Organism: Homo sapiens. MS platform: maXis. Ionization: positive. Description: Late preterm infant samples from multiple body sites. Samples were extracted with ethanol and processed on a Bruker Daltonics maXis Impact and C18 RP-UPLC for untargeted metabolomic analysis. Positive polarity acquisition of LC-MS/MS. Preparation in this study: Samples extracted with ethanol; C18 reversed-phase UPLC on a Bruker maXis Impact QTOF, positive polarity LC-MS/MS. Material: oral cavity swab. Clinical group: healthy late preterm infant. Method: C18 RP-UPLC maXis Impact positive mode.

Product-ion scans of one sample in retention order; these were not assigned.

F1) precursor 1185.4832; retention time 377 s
m/e|I(rel)
383.231|0.01
384.231|0.01
443.259|0.01
444.255|0.01
504.276|0.01
563.294|0.01
564.299|0.01
623.312|0.01
641.324|0.01
683.339|0.01
684.337|0.01
825.358|0.01
885.407|0.01
1005.417|0.01
1065.437|0.03
1066.437|0.02
1067.443|0.01
1125.367|0.01
1125.460|0.12
1126.465|0.07
1127.462|0.02
1128.462|0.01
1185.482|1.00

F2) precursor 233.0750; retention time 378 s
m/e|I(rel)
73.029|0.17
101.023|1.00
102.026|0.07
105.033|0.09
128.985|0.13
146.993|0.14
165.003|0.08
192.985|0.06

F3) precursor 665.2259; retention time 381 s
m/e|I(rel)
335.118|0.02
335.214|0.02
337.100|0.67
337.230|0.01
338.103|0.12
339.105|0.02
351.115|1.00
352.118|0.20
353.119|0.03

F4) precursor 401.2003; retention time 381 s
m/e|I(rel)
81.068|0.02
105.032|0.04
115.960|0.02
129.016|0.03
133.098|0.02
133.970|0.03
147.041|0.02
149.059|0.06
163.070|0.02
197.006|0.02
271.066|0.07
289.075|0.07
290.087|0.02
329.195|0.02
345.138|0.42
346.143|0.05
399.301|0.02
401.200|1.00

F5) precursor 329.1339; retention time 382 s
m/e|I(rel)
77.037|0.01
91.053|0.04
105.032|0.24
106.037|0.02
109.065|0.01
119.047|0.74
120.050|0.06
149.058|1.00
150.062|0.06
163.073|0.92
164.077|0.12
165.078|0.01

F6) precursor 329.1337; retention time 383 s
m/e|I(rel)
91.053|0.02
92.059|0.01
95.050|0.01
105.032|0.30
106.035|0.02
109.100|0.01
119.048|0.48
119.084|0.01
120.050|0.03
149.058|1.00
150.060|0.04
150.981|0.02
163.072|0.58
164.078|0.05
179.000|0.02
212.977|0.01
253.016|0.02

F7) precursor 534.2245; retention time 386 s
m/e|I(rel)
105.032|0.10
113.058|0.04
149.057|1.00
150.061|0.10
151.064|0.01
193.083|0.10
194.085|0.01
278.076|0.01
307.109|0.02
347.104|0.01
351.137|0.03

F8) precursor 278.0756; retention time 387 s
m/e|I(rel)
77.037|0.08
95.046|0.08
105.032|1.00
106.039|0.04
113.058|0.06
118.999|0.04
133.101|0.05
137.010|0.04
145.015|0.14
149.020|0.04
149.058|0.26
160.989|0.10
163.026|0.45
178.999|0.23
180.004|0.06
181.034|0.24
197.007|0.35
198.013|0.05
207.051|0.04
215.018|0.73
216.025|0.07
233.030|0.08
267.053|0.06

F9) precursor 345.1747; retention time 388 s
m/e|I(rel)
105.031|0.10
106.035|0.02
149.056|0.02
158.979|0.01
163.073|0.13
164.075|0.02
215.040|0.09
228.971|0.04
233.052|0.20
267.022|0.03
289.113|0.56
290.116|0.07
341.099|0.01
345.175|1.00

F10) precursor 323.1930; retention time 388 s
m/e|I(rel)
109.003|0.12
136.998|1.00
138.000|0.03
155.008|0.12
211.068|0.03

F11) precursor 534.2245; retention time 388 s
m/e|I(rel)
95.048|0.01
105.032|0.12
113.058|0.06
149.058|1.00
150.061|0.11
163.071|0.02
193.084|0.10
194.089|0.01
197.010|0.01
215.024|0.01
261.104|0.02
351.138|0.03
417.151|0.01
461.186|0.01
531.304|0.01
531.361|0.04
532.277|0.01
532.365|0.01

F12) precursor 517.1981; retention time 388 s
m/e|I(rel)
105.032|0.16
113.059|0.03
149.057|1.00
150.062|0.15
193.081|0.05
227.122|0.03
233.073|0.12
327.178|0.03
515.274|0.04
515.347|0.04

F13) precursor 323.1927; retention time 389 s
m/e|I(rel)
105.031|0.03
109.003|0.15
136.997|1.00
138.001|0.04
138.977|0.04
149.056|0.05
155.008|0.12
197.007|0.05
211.069|0.06
215.019|0.06

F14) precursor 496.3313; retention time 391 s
m/e|I(rel)
86.095|0.05
104.105|0.20
105.109|0.01
124.997|0.06
149.057|0.01
153.087|0.01
184.070|1.00
185.073|0.07
186.072|0.01
258.102|0.02
261.106|0.03
285.057|0.01
313.268|0.04
419.168|0.01
475.201|0.02
478.317|0.04
496.331|0.17

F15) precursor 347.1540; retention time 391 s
m/e|I(rel)
105.032|0.10
155.066|0.29
160.957|0.08
235.029|0.58
236.033|0.08
291.093|1.00
292.098|0.13
347.153|0.57

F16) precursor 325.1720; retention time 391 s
m/e|I(rel)
81.070|0.01
98.983|0.43
105.031|0.02
109.004|0.01
110.983|0.19
116.993|0.02
136.997|0.05
138.977|0.53
139.980|0.02
155.008|0.01
156.952|0.01
156.987|1.00
157.991|0.03
158.992|0.01
174.995|0.02
178.999|0.01
197.010|0.02
213.048|0.05
214.051|0.01
215.019|0.02

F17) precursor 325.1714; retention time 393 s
m/e|I(rel)
98.983|0.46
105.032|0.03
109.001|0.04
109.102|0.03
110.982|0.22
116.991|0.05
121.100|0.03
128.991|0.03
136.997|0.10
138.976|0.49
155.008|0.06
156.987|1.00
178.996|0.05
197.009|0.06
213.045|0.03
215.016|0.09
323.178|0.03

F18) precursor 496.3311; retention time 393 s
m/e|I(rel)
104.106|0.21
124.997|0.04
133.102|0.05
165.086|0.04
184.071|1.00
185.073|0.08
215.017|0.05
259.094|0.04
261.103|0.12
262.105|0.07
419.168|0.05
437.178|0.06
443.311|0.04
475.197|0.09
478.332|0.04
479.333|0.04
496.330|0.18

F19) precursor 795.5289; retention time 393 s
m/e|I(rel)
117.088|0.01
183.113|0.01
221.138|0.01
227.120|0.01
321.161|0.01
481.209|0.01
481.241|0.01
792.456|0.01
793.435|0.01
793.545|0.01
795.531|1.00

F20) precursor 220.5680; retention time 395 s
m/e|I(rel)
77.039|0.14
81.033|0.05
95.048|0.13
105.033|1.00
106.035|0.09
130.973|0.05
132.971|0.08
148.985|0.10
149.983|0.04
150.981|0.94
151.982|0.05
160.987|0.10
164.961|0.03
168.992|0.47
169.995|0.06
170.994|0.03
178.999|0.26
182.969|0.04
187.001|0.04
191.014|0.03
197.009|0.48
198.009|0.05
200.981|0.04
209.021|0.14
212.981|0.11
214.987|0.05
215.019|0.95
216.025|0.06

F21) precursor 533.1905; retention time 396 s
m/e|I(rel)
105.032|0.99
106.035|0.08
160.988|0.02
163.072|0.75
164.076|0.09
178.998|0.04
197.008|0.09
215.018|0.13
255.048|0.02
295.079|0.01
301.102|0.02
313.090|0.02
319.043|0.02
341.064|0.03
359.072|0.05
362.120|0.73
363.124|0.10
364.118|0.02
381.093|0.02
399.102|0.10
400.105|0.02
417.111|0.01
503.127|1.00
504.131|0.29
505.133|0.06
507.121|0.02
521.137|0.11
522.141|0.04

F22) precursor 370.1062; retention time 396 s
m/e|I(rel)
77.039|0.02
95.048|0.04
105.032|1.00
106.035|0.08
130.977|0.02
148.987|0.03
150.981|0.06
153.989|0.02
163.072|0.44
164.075|0.03
168.991|0.03
191.011|0.03
207.026|0.01
209.022|0.11
210.023|0.01
212.980|0.06
228.995|0.01
230.990|0.02
235.000|0.04
251.015|0.01
253.011|0.19
254.011|0.03
255.011|0.01
262.990|0.03
311.051|0.02
317.007|0.02
357.035|0.03
358.041|0.01

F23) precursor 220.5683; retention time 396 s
m/e|I(rel)
77.038|0.15
81.032|0.02
95.048|0.16
105.032|1.00
106.035|0.07
126.981|0.02
130.973|0.02
132.970|0.05
148.988|0.03
150.981|0.73
151.984|0.08
153.990|0.03
154.976|0.02
160.987|0.10
166.996|0.04
168.961|0.02
168.991|0.44
169.992|0.05
178.998|0.27
187.003|0.03
191.014|0.03
197.008|0.34
198.010|0.03
200.983|0.06
209.022|0.09
212.982|0.05
215.018|0.74
216.020|0.04

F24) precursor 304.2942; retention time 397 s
m/e|I(rel)
58.069|0.01
91.053|1.00
92.057|0.04
95.083|0.01
105.033|0.04
150.982|0.02
168.991|0.02
212.233|0.90
213.236|0.09
214.242|0.01
302.303|0.01
304.293|0.61

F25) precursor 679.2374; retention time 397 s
m/e|I(rel)
133.083|0.01
335.214|0.04
337.098|1.00
338.101|0.19
339.106|0.02
365.129|0.57
366.132|0.14
367.135|0.02
676.390|0.11
676.833|0.01
676.890|0.08
677.392|0.04

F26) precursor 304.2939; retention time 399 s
m/e|I(rel)
91.053|1.00
92.056|0.07
105.032|0.17
149.056|0.11
150.060|0.05
150.981|0.03
168.994|0.03
170.995|0.03
212.232|0.93
213.237|0.18
215.018|0.03
283.020|0.03
304.295|0.71

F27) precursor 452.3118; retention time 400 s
m/e|I(rel)
89.058|0.21
101.095|0.07
105.032|0.03
107.069|0.09
111.042|0.15
113.059|0.03
129.051|0.02
145.120|0.31
149.056|0.02
155.067|1.00
156.072|0.11
157.083|0.28
158.086|0.03
163.072|0.02
163.130|0.48
164.133|0.03
173.077|0.17
174.081|0.02
199.092|0.03
201.108|0.02
217.103|0.18
237.119|0.03
255.153|0.15
261.127|0.08
273.164|0.02
317.189|0.24
318.193|0.04
449.240|0.02

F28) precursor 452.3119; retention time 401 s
m/e|I(rel)
89.058|0.22
101.094|0.10
105.031|0.06
107.069|0.09
111.041|0.17
113.059|0.03
139.071|0.03
145.120|0.24
146.123|0.03
149.055|0.05
155.067|1.00
156.071|0.07
157.082|0.28
163.024|0.04
163.129|0.37
164.134|0.04
173.076|0.13
199.093|0.03
215.022|0.02
217.102|0.17
255.153|0.09
261.126|0.06
273.164|0.03
285.059|0.03
295.067|0.09
317.190|0.18
318.192|0.03
331.144|0.03

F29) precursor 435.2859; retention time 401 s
m/e|I(rel)
83.046|0.03
89.059|0.15
105.031|0.08
107.069|0.04
111.042|0.22
127.072|0.08
139.072|0.04
145.119|0.17
149.057|0.07
155.066|1.00
156.070|0.07
157.083|0.18
163.072|0.04
163.129|0.16
173.077|0.20
197.012|0.04
199.092|0.03
215.017|0.04
217.102|0.15
255.156|0.06
261.129|0.06
295.068|0.06
317.186|0.06

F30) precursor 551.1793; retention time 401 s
m/e|I(rel)
105.032|0.11
149.057|1.00
150.060|0.10
163.072|0.02
193.081|0.06

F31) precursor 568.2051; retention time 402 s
m/e|I(rel)
89.056|0.02
105.032|0.09
133.082|0.02
149.056|1.00
150.059|0.15
151.108|0.01
155.104|0.01
163.072|0.05
193.080|0.08
194.084|0.02
199.176|0.05
227.167|0.05
228.168|0.01
233.074|0.04
261.097|0.01
340.251|0.05
341.257|0.02
357.230|0.01
365.129|0.03
381.089|0.03
451.123|0.03
565.286|0.04
565.348|0.02
566.289|0.02

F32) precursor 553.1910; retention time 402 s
m/e|I(rel)
89.060|0.01
105.032|0.14
106.033|0.01
135.079|0.01
136.052|0.01
149.056|1.00
150.060|0.10
151.065|0.01
163.074|0.08
193.083|0.07
194.086|0.01
221.074|0.02
233.073|0.01
245.101|0.01
311.051|0.01
333.088|0.05
334.089|0.02
362.119|0.01
385.116|0.01
431.162|0.02
550.325|0.02
551.303|0.01
553.191|0.93

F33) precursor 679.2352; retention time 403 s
m/e|I(rel)
105.033|0.01
163.071|0.05
319.187|0.08
320.193|0.01
335.153|0.02
335.211|0.17
336.214|0.03
337.097|0.36
337.197|0.45
338.101|0.08
338.201|0.08
341.187|0.01
353.172|0.02
355.143|0.01
355.207|0.21
356.210|0.04
362.123|0.01
365.127|1.00
366.131|0.22
367.133|0.03
373.215|0.04
399.100|0.01
557.303|0.01
661.326|0.04
662.336|0.02
676.384|0.02
676.889|0.01
677.379|0.01

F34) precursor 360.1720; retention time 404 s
m/e|I(rel)
95.047|0.02
105.032|0.91
106.035|0.06
160.987|0.01
163.072|1.00
164.075|0.11
178.998|0.03
197.008|0.06
215.018|0.09

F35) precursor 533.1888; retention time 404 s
m/e|I(rel)
105.032|0.96
106.035|0.09
149.056|0.03
163.072|1.00
164.075|0.11
178.997|0.04
197.008|0.08
209.061|0.03
215.018|0.13
240.086|0.04
249.089|0.02
295.079|0.03
301.103|0.30
313.088|0.04
319.041|0.03
341.063|0.04
359.072|0.04
362.120|0.88
363.123|0.11
381.093|0.12
382.095|0.03
399.102|0.46
400.106|0.11
503.127|0.88
504.130|0.27
505.132|0.05
521.137|0.33
522.139|0.11

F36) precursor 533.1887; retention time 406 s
m/e|I(rel)
105.031|0.89
106.035|0.07
149.056|0.05
163.072|1.00
164.075|0.11
178.998|0.05
197.007|0.07
209.060|0.03
215.018|0.13
240.085|0.05
249.091|0.02
295.078|0.04
301.102|0.28
313.089|0.03
319.041|0.03
341.063|0.03
359.072|0.03
362.120|0.66
363.122|0.08
381.092|0.14
382.096|0.03
399.102|0.52
400.105|0.12
503.126|0.73
504.130|0.23
505.131|0.04
521.136|0.27
522.139|0.08

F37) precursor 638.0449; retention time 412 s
m/e|I(rel)
85.099|0.10
87.043|0.10
89.058|0.57
102.066|0.16
121.061|0.27
124.078|0.19
133.083|1.00
144.073|0.38
146.090|0.12
147.077|0.14
165.087|0.11
166.087|0.24
175.092|0.11
177.107|0.52
188.097|0.14
210.112|0.14
221.131|0.13
232.126|0.09
247.200|0.54
291.226|0.26
337.195|0.30
355.205|0.15
363.166|0.11
365.126|0.08
407.193|0.31
451.219|0.28
452.220|0.11
495.242|0.22

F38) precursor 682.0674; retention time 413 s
m/e|I(rel)
89.058|0.24
102.067|0.06
121.061|0.15
124.077|0.09
133.082|0.55
144.074|0.15
147.077|0.08
165.087|0.08
166.087|0.13
177.108|0.24
188.098|0.08
221.132|0.07
247.198|0.27
248.202|0.06
291.223|0.21
335.156|0.07
337.094|0.41
337.193|0.10
338.098|0.09
353.167|0.09
365.126|1.00
366.130|0.29
407.192|0.13
451.219|0.14
495.245|0.07
566.319|0.07
680.032|0.07
680.377|0.15

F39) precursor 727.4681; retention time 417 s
m/e|I(rel)
85.104|0.07
87.047|0.13
89.062|0.55
102.070|0.14
121.067|0.28
124.083|0.18
131.073|0.07
133.088|1.00
144.080|0.18
146.097|0.11
147.083|0.16
155.102|0.12
165.094|0.19
166.093|0.18
177.115|0.46
188.106|0.10
221.142|0.12
247.210|0.55
248.213|0.10
291.237|0.41
292.240|0.09
407.210|0.15
451.237|0.15
495.265|0.11
724.440|0.61
724.943|0.46
725.446|0.26
725.950|0.09

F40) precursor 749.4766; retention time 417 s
m/e|I(rel)
87.046|0.10
89.062|0.52
102.070|0.10
121.067|0.24
124.083|0.15
133.088|1.00
144.080|0.30
146.097|0.09
147.083|0.15
149.099|0.10
155.103|0.11
165.094|0.18
166.094|0.25
177.115|0.53
188.106|0.14
210.121|0.10
221.142|0.14
247.210|0.55
248.213|0.12
291.237|0.44
292.240|0.11
407.211|0.16
451.237|0.23
495.266|0.16
746.455|0.72
746.958|0.69
747.462|0.35
747.967|0.14

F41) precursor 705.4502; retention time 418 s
m/e|I(rel)
85.104|0.01
87.047|0.02
89.062|0.08
102.071|0.02
121.067|0.04
124.084|0.03
133.089|0.13
144.080|0.04
147.084|0.03
149.099|0.01
165.094|0.02
166.094|0.04
177.116|0.07
188.107|0.02
221.143|0.02
247.211|0.09
248.214|0.02
291.239|0.06
292.242|0.01
363.186|0.01
407.214|0.03
451.241|0.03
495.268|0.02
702.431|0.13
702.933|0.12
703.435|0.06
703.937|0.02
705.440|1.00

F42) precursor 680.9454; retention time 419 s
m/e|I(rel)
85.104|0.10
87.047|0.10
89.062|0.57
102.070|0.12
121.068|0.35
124.084|0.13
131.073|0.08
133.089|1.00
144.081|0.23
146.097|0.08
147.084|0.13
149.100|0.10
155.103|0.07
165.094|0.20
166.095|0.23
177.116|0.47
188.108|0.13
210.123|0.08
221.144|0.13
247.211|0.61
248.215|0.14
291.239|0.45
292.242|0.08
363.187|0.07
407.213|0.19
451.241|0.20
495.268|0.14
539.292|0.08

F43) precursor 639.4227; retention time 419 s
m/e|I(rel)
85.104|0.08
87.047|0.06
89.063|0.37
102.071|0.12
121.068|0.29
124.084|0.13
133.089|0.68
144.081|0.14
146.098|0.06
147.084|0.13
149.099|0.06
155.104|0.08
165.095|0.18
166.095|0.13
177.116|0.30
188.109|0.07
221.143|0.07
247.211|0.43
248.215|0.09
291.238|0.27
292.241|0.06
407.213|0.12
451.240|0.13
495.267|0.11
636.389|1.00
636.892|0.62
637.393|0.29
637.895|0.09

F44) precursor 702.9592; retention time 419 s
m/e|I(rel)
85.104|0.11
87.047|0.12
89.063|0.54
102.071|0.11
121.068|0.34
124.084|0.17
131.073|0.08
133.089|1.00
144.080|0.25
146.096|0.08
147.084|0.20
149.099|0.14
155.103|0.12
165.095|0.18
166.094|0.25
175.102|0.09
177.116|0.46
188.108|0.13
210.122|0.09
221.144|0.16
247.211|0.55
248.213|0.11
291.238|0.46
292.243|0.10
363.187|0.08
407.213|0.17
451.240|0.17
495.268|0.15

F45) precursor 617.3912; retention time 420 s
m/e|I(rel)
85.104|0.02
87.046|0.01
89.062|0.06
102.070|0.02
121.067|0.05
124.083|0.02
133.089|0.11
144.080|0.03
147.083|0.02
165.094|0.03
166.094|0.02
177.115|0.05
188.108|0.01
221.143|0.01
247.210|0.07
248.214|0.01
291.238|0.04
407.211|0.02
451.238|0.03
477.997|0.01
495.265|0.02
540.016|0.03
558.025|0.01
614.373|0.18
614.874|0.12
615.375|0.06
615.877|0.01
617.382|1.00

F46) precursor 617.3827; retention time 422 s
m/e|I(rel)
89.062|0.06
102.070|0.02
121.067|0.07
124.084|0.03
133.088|0.13
144.080|0.04
147.083|0.03
149.099|0.03
165.093|0.03
166.093|0.03
177.115|0.06
247.209|0.07
291.237|0.05
319.229|0.07
393.974|0.02
407.208|0.03
451.237|0.03
455.991|0.03
476.001|0.03
477.992|0.05
540.013|0.14
558.024|0.05
614.371|0.16
614.706|0.02
614.871|0.09
615.042|0.03
615.373|0.06
617.380|1.00

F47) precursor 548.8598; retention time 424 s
m/e|I(rel)
85.104|0.23
89.062|0.74
102.069|0.11
105.036|0.16
121.067|0.82
124.083|0.19
133.088|1.00
135.084|0.16
144.079|0.24
147.083|0.37
149.062|0.25
149.100|0.21
163.078|0.33
165.093|0.20
166.093|0.18
177.115|0.53
221.139|0.13
247.209|0.48
291.236|0.32
337.109|0.13
363.187|0.12
371.220|0.14
407.209|0.25
451.236|0.20
495.260|0.18
539.295|0.13
545.375|0.12
546.383|0.15

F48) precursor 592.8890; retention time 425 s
m/e|I(rel)
85.104|0.17
89.062|0.70
102.071|0.14
121.067|0.53
133.088|1.00
135.083|0.13
144.080|0.33
147.084|0.29
149.098|0.20
165.094|0.26
166.093|0.18
177.116|0.52
183.142|0.45
188.106|0.12
210.123|0.12
221.141|0.14
247.210|0.62
248.213|0.14
251.241|0.18
279.236|0.16
291.238|0.39
292.241|0.14
297.248|0.26
363.187|0.12
407.210|0.25
451.238|0.31
495.264|0.18
589.404|0.12

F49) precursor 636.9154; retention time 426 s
m/e|I(rel)
89.062|0.51
102.069|0.12
121.067|0.36
133.088|1.00
135.083|0.15
144.080|0.20
147.084|0.16
149.099|0.15
165.093|0.20
166.094|0.24
177.115|0.45
184.077|0.16
188.108|0.12
209.120|0.12
221.142|0.15
247.210|0.63
248.216|0.16
291.237|0.48
292.240|0.13
337.111|0.97
338.113|0.30
341.211|0.15
371.215|0.14
407.209|0.14
451.239|0.27
495.270|0.17
633.425|0.29
634.438|0.20

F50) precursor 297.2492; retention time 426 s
m/e|I(rel)
67.058|0.06
69.073|0.10
79.056|0.14
81.073|0.16
83.053|0.15
83.088|0.25
91.058|0.07
93.073|0.31
95.088|0.27
97.068|0.15
107.088|0.34
109.104|0.27
111.083|0.09
119.090|0.05
121.104|0.26
123.121|0.05
131.089|0.06
135.121|0.33
145.105|0.11
149.100|0.05
149.137|0.08
153.131|1.00
154.136|0.12
158.195|0.05
181.162|0.08
183.142|0.17
251.240|0.13
279.238|0.07

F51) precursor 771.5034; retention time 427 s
m/e|I(rel)
89.062|0.04
117.093|0.01
121.068|0.02
131.076|0.01
133.090|0.09
134.092|0.01
144.080|0.02
165.095|0.02
166.095|0.01
177.116|0.06
188.109|0.01
210.122|0.01
221.142|0.01
247.211|0.01
261.228|0.03
291.237|0.01
305.254|0.03
407.215|0.01
451.242|0.02
495.269|0.01
709.362|0.01
734.468|0.01
768.450|0.01
768.514|0.01
768.971|0.01
769.384|0.03
769.490|0.01
771.504|1.00
